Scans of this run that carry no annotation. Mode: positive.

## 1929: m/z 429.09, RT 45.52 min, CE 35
341.09|100 358.54|11 318.89|7 411.15|6 410.23|3

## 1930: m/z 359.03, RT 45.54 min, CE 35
340.97|100 269.99|20 269.17|13 271.00|10 327.10|8 268.18|6 212.12|6 313.18|6 359.03|5 299.06|5 342.07|4 315.19|4 245.12|4 265.22|3 287.78|3 331.19|3 317.24|2 339.13|2 272.14|2 286.86|2 204.12|2 243.08|2 297.05|2 342.82|2

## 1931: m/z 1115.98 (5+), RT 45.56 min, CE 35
1103.34|100 1099.96|84 1099.27|66 1229.06|47 1285.83|33 1184.32|29 1446.21|24 1343.66|23 1266.20|23 1175.32|22 1200.18|22 964.49|21 1213.40|21 1053.00|20 959.76|17 779.65|17 1098.66|17 1043.74|16 1201.92|15 1095.27|15 1176.54|15 958.77|14 1225.36|14 1045.72|14 1258.88|14 1257.48|14 1220.59|13 1256.78|13

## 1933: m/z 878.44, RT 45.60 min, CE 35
861.51|100 860.52|81 850.52|67 765.39|61 833.55|23 843.46|23 761.40|19 859.80|19 779.46|19 664.52|16 551.37|15 763.68|12 842.49|10 831.45|8 692.73|8 650.42|7 749.48|7 832.56|6 863.74|6 748.56|6 790.30|6 744.41|6 834.61|6 784.25|5 747.42|5 733.51|5 792.38|5 741.62|4

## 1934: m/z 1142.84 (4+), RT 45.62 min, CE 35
1201.60|100 1437.62|71 1438.56|56 932.66|38 1085.03|38 1338.05|34 1259.11|31 1045.66|31 959.05|27 1202.45|27 1251.51|26 1213.38|25 951.43|23 1169.72|22 999.61|20 1036.02|18 1075.69|18 1085.87|17 1694.93|17 1068.10|17 1116.17|17 836.48|17 1046.59|17 1125.77|16 1456.92|16 1126.67|16 1076.44|15 1127.69|15

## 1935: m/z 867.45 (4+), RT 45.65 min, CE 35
969.57|100 1002.54|28 1084.45|12 813.76|10 1035.69|10 562.26|8 849.27|7 970.59|5 831.21|4 1169.25|4 853.16|3 847.02|3 932.20|3 930.30|3 721.82|3 665.04|3 852.09|3 846.03|2 544.29|2 971.36|2 463.24|2

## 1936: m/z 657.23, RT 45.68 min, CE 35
366.12|100 204.07|38 638.81|33 274.10|24 639.57|15 292.13|9 621.22|9 597.37|8 542.40|8 628.80|6 495.04|6 543.44|5 560.63|5 471.49|5 647.84|5 537.99|5 598.07|5 454.16|4 562.99|4 637.56|4 629.77|4 470.72|4 636.38|4 578.92|4 555.04|3 571.49|3 612.46|3 589.74|3

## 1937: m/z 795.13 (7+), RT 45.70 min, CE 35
780.11|100 771.89|92 777.11|87 904.04|65 778.90|65 882.10|61 957.76|55 944.87|48 937.59|46 846.48|45 1008.96|44 776.27|43 758.49|43 845.71|43 1015.85|42 969.11|42 907.83|41 749.09|40 926.87|38 775.12|38 785.52|37 858.94|37 780.97|36 923.52|36 714.79|33 773.81|33 1144.89|33 759.43|33

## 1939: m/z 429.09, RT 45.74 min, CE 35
341.07|100 358.75|8 411.20|7 318.98|6 357.95|4 410.32|2

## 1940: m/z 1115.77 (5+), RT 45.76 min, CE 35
1103.36|100 1100.00|77 1099.08|36 1200.52|31 1229.44|30 1175.58|27 1056.43|22 1257.60|21 1285.69|20 1446.34|19 932.67|17 1266.57|16 1334.60|15 1096.04|15 1095.08|14 1159.53|14 1177.48|14 1343.61|14 1090.17|13 942.88|12 1201.75|12 1043.73|12 964.07|12 1162.01|11 1340.51|11 1053.73|11 959.39|10 1039.63|10

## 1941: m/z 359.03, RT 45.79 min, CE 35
341.13|100 270.07|27 269.00|22 340.50|20 271.14|16 327.13|9 267.94|7 317.84|5 288.07|5 287.12|5 212.21|5 338.78|4 330.82|4 342.21|4 315.18|4 264.96|4 285.92|3 313.31|3 301.17|3 359.01|3 245.35|2 300.14|2 302.96|2 289.11|2 272.89|2

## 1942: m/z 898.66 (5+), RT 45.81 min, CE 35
799.27|100 1086.36|70 870.77|58 878.34|51 1058.38|48 961.62|48 882.75|38 1087.26|36 871.89|33 997.77|32 886.49|30 880.46|30 1133.11|27 964.93|26 854.92|26 1139.08|25 1160.81|24 832.04|24 875.98|23 867.06|22 710.22|21 1067.81|21 1106.18|20 881.41|20 854.17|20 778.40|20 876.94|18 968.77|18

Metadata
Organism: Homo sapiens
Instrument: Thermo LTQ XL
Material: sweat
Fraction: gel slice I
Treatment: exercise on treadmill
Method: gel loaded with 2ug_Protein
Sample: chromatography: Reversed phase; Easy-Spray PepMap 50µm x 150µm, 100Å, 2µm
Dataset: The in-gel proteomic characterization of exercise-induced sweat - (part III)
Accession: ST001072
